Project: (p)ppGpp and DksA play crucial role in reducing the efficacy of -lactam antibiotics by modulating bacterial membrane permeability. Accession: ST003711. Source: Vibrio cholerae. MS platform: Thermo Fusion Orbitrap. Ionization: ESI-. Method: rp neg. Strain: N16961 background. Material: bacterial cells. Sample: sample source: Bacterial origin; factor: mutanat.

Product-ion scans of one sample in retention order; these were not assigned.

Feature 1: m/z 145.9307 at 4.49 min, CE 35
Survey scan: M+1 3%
Peak	mz	I
1	61.9879	100
2	66.0300	29
3	63.8861	26
4	132.8698	25
5	65.0862	25
6	97.9488	22

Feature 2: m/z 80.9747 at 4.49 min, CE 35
Peak	mz	I
1	53.9136	100
2	79.3416	95
3	70.2128	89
4	61.2640	88
5	59.9810	84

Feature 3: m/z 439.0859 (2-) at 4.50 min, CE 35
Peak	mz	I
1	78.9588	100
2	402.9948	54
3	128.0350	49
4	158.9250	42
5	111.0197	25
6	323.0280	20
7	160.0613	19
8	384.9848	17
9	272.9570	16
10	96.9691	16

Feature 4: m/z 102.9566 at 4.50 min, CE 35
Peak	mz	I
1	51.9593	100
2	52.7059	96
3	81.1681	94
4	62.5548	92
5	55.3720	89

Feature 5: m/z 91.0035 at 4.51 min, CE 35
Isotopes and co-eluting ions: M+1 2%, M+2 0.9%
Peak	mz	I
1	73.0498	100
2	83.3962	86

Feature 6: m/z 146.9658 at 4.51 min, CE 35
Peak	mz	I
1	61.9881	100

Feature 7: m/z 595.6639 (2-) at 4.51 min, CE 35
Peak	mz	I
1	595.6635	100
2	78.9588	38
3	402.9947	26
4	158.9251	21
5	272.9570	16
6	384.9843	14
7	603.2625	11
8	788.3318	10
9	442.1942	9
10	111.0197	9

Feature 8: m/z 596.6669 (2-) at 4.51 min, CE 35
Peak	mz	I
1	596.6661	100
2	78.9588	98
3	158.9251	58
4	402.9945	49
5	272.9570	28
6	384.9837	26
7	111.0196	21
8	789.3333	17
9	323.0278	16
10	96.9693	15

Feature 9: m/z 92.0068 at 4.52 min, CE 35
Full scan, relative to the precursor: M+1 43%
Peak	mz	I
1	68.4364	100
2	66.3198	92
3	57.9775	82

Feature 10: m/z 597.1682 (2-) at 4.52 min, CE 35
Peak	mz	I
1	78.9588	100
2	597.1676	86
3	158.9250	62
4	402.9945	49
5	111.0195	34
6	272.9565	29
7	96.9691	23
8	790.3348	23
9	384.9837	21
10	442.1944	17

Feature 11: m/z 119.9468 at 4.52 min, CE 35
Peak	mz	I
1	61.9881	100
2	89.7889	11
3	99.8639	9
4	86.5505	9
5	81.7571	8
6	101.3627	8
7	107.1573	8
8	91.3395	7
9	118.0980	7
10	102.7112	7

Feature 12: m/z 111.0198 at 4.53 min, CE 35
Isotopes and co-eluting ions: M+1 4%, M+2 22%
Peak	mz	I
1	68.4590	100
2	50.1923	87
3	85.5425	87
4	90.7989	86

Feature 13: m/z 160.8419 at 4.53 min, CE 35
Peak	mz	I
1	160.8418	100
2	104.9858	56
3	70.0904	26
4	62.0426	25
5	146.1510	24
6	53.9740	23

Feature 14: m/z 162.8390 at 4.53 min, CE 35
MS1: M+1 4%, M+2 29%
Peak	mz	I
1	162.8386	100
2	61.9879	48
3	118.9924	43
4	152.9508	33
5	86.9843	30

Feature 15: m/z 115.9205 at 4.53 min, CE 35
Peak	mz	I
1	115.9204	100
2	99.9253	75
3	93.1085	50
4	69.9973	45
5	51.0205	40

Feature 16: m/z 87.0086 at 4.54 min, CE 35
Peak	mz	I
1	72.7043	100
2	54.3200	94
3	85.0988	92
4	84.7888	91
5	51.1585	87
6	71.6963	83

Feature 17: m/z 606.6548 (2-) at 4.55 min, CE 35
Peak	mz	I
1	606.6546	100
2	78.9587	83
3	402.9957	41
4	158.9248	27
5	272.9570	25
6	384.9848	21
7	625.2446	17
8	111.0195	16
9	810.3152	15
10	424.9769	12

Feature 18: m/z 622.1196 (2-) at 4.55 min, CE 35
Peak	mz	I
1	402.9951	100
2	622.1221	77
3	78.9586	75
4	456.9153	68
5	600.1233	60
6	571.0906	49
7	111.0194	39
8	911.3766	34
9	167.0943	33
10	407.6180	32

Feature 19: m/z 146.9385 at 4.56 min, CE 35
Peak	mz	I
1	61.9881	100

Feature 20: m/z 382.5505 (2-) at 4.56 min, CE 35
Peak	mz	I
1	78.9587	100
2	134.0469	56
3	158.9249	18
4	686.1426	16
5	339.0785	15
6	357.0884	11
7	96.9692	10
8	211.0007	9
9	382.5524	6
10	191.0108	6

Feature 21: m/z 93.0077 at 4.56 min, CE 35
Peak	mz	I
1	55.4726	100
2	69.6399	97
3	89.6245	93
4	75.4072	92
5	75.3766	89
6	57.5564	82

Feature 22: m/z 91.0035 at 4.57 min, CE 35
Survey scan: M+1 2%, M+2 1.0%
Peak	mz	I
1	76.5589	100
2	66.5891	98
3	75.2343	89
4	79.6692	88
5	50.0407	87
6	69.6881	86
7	77.9883	84

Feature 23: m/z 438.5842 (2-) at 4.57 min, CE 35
Peak	mz	I
1	78.9588	100
2	128.0349	57
3	402.9951	56
4	158.9251	50
5	438.5836	49
6	323.0282	25
7	96.9692	21
8	272.9569	19
9	474.1730	17
10	289.1041	16

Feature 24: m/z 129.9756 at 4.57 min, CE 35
Peak	mz	I
1	61.9881	100

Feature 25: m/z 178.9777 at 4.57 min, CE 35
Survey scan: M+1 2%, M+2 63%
Peak	mz	I
1	134.9876	100
2	90.9979	93
3	109.8644	16
4	96.0123	15
5	154.9439	14
6	126.8929	14
7	118.0167	13

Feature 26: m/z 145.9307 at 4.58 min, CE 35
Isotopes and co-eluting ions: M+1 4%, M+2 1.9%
Peak	mz	I
1	61.9879	100
2	105.1314	28
3	83.9149	27
4	98.0706	27
5	115.1094	26
6	102.8739	25

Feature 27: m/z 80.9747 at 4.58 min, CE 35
Peak	mz	I
1	75.9058	100
2	77.0045	96
3	57.6269	92
4	72.9647	91
5	56.5572	89
6	65.2279	89
7	71.2430	82

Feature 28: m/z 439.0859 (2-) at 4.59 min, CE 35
Peak	mz	I
1	78.9588	100
2	402.9954	67
3	128.0351	57
4	158.9250	52
5	439.0859	31
6	96.9691	26
7	323.0290	22
8	160.0610	18
9	111.0195	18
10	272.9568	16

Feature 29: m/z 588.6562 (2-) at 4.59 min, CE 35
Peak	mz	I
1	588.6566	100
2	78.9586	35
3	384.9842	20
4	402.9953	19
5	158.9248	19
6	629.0166	13
7	436.0300	12
8	77.1930	11
9	111.0197	11
10	272.9564	11

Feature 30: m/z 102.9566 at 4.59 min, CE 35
Peak	mz	I
1	63.5513	100
2	68.3460	91
3	80.8281	90
4	65.9721	84
5	50.2808	77

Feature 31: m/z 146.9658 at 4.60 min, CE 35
Peak	mz	I
1	61.9881	100

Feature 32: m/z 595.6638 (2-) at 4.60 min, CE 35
Peak	mz	I
1	595.6635	100
2	78.9587	40
3	402.9948	29
4	158.9251	26
5	272.9569	14
6	384.9841	14
7	603.2634	12
8	111.0196	11
9	442.1947	10
10	323.0287	9

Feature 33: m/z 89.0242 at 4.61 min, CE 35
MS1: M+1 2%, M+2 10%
Peak	mz	I
1	89.0242	100
2	84.2063	15
3	76.3935	15
4	67.3303	15
5	61.1870	15
6	60.3119	15
7	67.9039	15
8	70.4048	14
9	70.0495	13
10	52.0992	13

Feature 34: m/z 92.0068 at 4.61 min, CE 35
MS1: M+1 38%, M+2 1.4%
Peak	mz	I
1	52.9464	100
2	55.0868	95
3	76.9092	95
4	50.0667	90

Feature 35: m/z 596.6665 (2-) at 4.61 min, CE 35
Peak	mz	I
1	78.9587	100
2	596.6661	98
3	158.9252	60
4	402.9944	51
5	272.9569	30
6	384.9840	29
7	96.9693	20
8	111.0195	18
9	789.3357	17
10	587.1586	15

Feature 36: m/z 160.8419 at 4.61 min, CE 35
Peak	mz	I
1	160.8416	100
2	132.9810	27
3	131.8409	24
4	70.0645	24
5	78.9810	24
6	59.9794	24
7	68.0378	22
8	118.8796	22

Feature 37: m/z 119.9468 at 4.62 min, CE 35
Peak	mz	I
1	61.9881	100
2	94.4932	8
3	65.1816	8
4	60.3160	7
5	55.5293	7
6	106.2629	7
7	69.0977	7

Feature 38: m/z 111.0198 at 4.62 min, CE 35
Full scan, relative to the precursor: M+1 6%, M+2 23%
Peak	mz	I
1	111.0196	100
2	59.9695	49
3	66.9524	46
4	108.5611	45
5	79.5891	45
6	66.6789	41
7	84.4900	41
8	101.7185	40
9	68.8221	38

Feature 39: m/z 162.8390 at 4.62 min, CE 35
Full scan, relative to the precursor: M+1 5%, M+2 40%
Peak	mz	I
1	162.8386	100
2	61.9878	47
3	96.4564	25
4	56.2702	24
5	150.0735	24
6	79.6611	24
7	89.6731	24
8	88.2252	23
9	81.2922	23
10	90.6513	22

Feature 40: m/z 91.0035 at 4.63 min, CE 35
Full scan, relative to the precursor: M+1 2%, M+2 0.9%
Peak	mz	I
1	59.2632	100
2	72.1145	99
3	60.2453	95
4	59.3802	89
5	55.5591	89
6	60.5565	86

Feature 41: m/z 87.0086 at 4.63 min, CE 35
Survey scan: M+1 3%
Peak	mz	I
1	87.0084	100
2	80.8647	97
3	69.8311	94
4	70.7999	92
5	60.1383	92
6	50.0491	90
7	55.9461	89

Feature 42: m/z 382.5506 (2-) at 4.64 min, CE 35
Peak	mz	I
1	78.9588	100
2	134.0470	44
3	339.0789	16
4	158.9252	13
5	315.0229	11
6	382.5481	10
7	154.9196	9
8	552.7529	9
9	498.7658	9
10	686.1409	8

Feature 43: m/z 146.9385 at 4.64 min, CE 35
Peak	mz	I
1	61.9881	100

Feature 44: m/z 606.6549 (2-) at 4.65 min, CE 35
Peak	mz	I
1	606.6539	100
2	78.9588	72
3	402.9945	39
4	158.9251	37
5	272.9570	21
6	282.0386	15
7	788.3301	13
8	111.0196	12
9	617.2346	12
10	663.9636	11

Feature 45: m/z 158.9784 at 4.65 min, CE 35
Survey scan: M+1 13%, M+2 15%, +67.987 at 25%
Peak	mz	I
1	102.9885	100
2	130.9832	65
3	68.9954	19
4	133.9244	16
5	150.0884	13
6	70.0778	12
7	70.9213	12
8	136.8945	11

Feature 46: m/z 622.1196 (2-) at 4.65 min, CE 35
Peak	mz	I
1	402.9951	100
2	456.9158	70
3	88.0399	60
4	600.1248	60
5	173.5441	56
6	111.0196	48
7	622.1247	48
8	78.9587	47
9	149.9858	45
10	901.1396	41

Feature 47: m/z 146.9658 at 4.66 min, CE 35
Peak	mz	I
1	61.9881	100

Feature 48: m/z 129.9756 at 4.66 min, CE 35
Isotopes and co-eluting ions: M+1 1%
Peak	mz	I
1	61.9881	100

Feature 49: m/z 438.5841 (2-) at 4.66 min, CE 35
Peak	mz	I
1	78.9588	100
2	402.9941	79
3	438.5839	63
4	128.0350	57
5	158.9249	42
6	96.9694	32
7	323.0286	29
8	160.0611	21
9	384.9844	20
10	272.9570	19

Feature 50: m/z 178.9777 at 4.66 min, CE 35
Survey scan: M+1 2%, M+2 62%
Peak	mz	I
1	134.9877	100
2	90.9978	99
3	151.1647	15
4	61.0198	15
5	178.9777	14
6	113.9204	13

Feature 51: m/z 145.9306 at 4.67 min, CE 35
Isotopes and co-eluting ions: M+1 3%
Peak	mz	I
1	61.9881	100
2	110.7865	25
3	121.2111	23
4	62.6535	22
5	111.6108	20
6	59.5120	19
7	113.0658	19
8	66.8724	19

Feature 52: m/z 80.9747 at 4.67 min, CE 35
Peak	mz	I
1	51.8623	100
2	53.8843	91
3	51.3861	85
4	60.2143	82
5	61.2727	79
6	62.7969	79
7	60.8507	78

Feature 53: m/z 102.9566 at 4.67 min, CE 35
Peak	mz	I
1	87.9813	100
2	51.0055	96
3	77.0920	84
4	80.0268	78

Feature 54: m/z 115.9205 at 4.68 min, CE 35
Peak	mz	I
1	99.9252	100
2	115.9202	79
3	52.1851	49
4	106.4165	45
5	107.4012	41
6	91.9370	40
7	94.6897	39

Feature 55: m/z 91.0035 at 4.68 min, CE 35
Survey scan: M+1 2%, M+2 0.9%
Peak	mz	I
1	57.3801	100
2	82.0508	86
3	86.7198	85

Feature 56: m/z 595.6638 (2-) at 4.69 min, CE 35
Peak	mz	I
1	595.6635	100
2	78.9588	42
3	402.9946	31
4	158.9250	27
5	272.9568	16
6	384.9846	15
7	603.2632	11
8	442.1941	11
9	788.3332	11
10	111.0196	10

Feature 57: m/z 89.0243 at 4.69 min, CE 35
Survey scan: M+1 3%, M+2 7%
Peak	mz	I
1	89.0242	100
2	59.0135	21
3	73.5248	19
4	84.2811	18
5	69.6285	16
6	66.5403	15
7	76.2687	14
8	71.6728	13

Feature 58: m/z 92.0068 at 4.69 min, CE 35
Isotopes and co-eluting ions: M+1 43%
Peak	mz	I
1	54.9392	100
2	88.1732	98
3	55.8992	97

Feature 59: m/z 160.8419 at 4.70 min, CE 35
Peak	mz	I
1	160.8416	100
2	104.9860	45
3	59.0136	29
4	66.8952	25
5	132.9807	24
6	135.9325	24
7	77.0662	22

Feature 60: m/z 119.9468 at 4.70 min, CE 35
Peak	mz	I
1	61.9881	100
2	82.9309	10
3	78.8790	10
4	53.9983	9
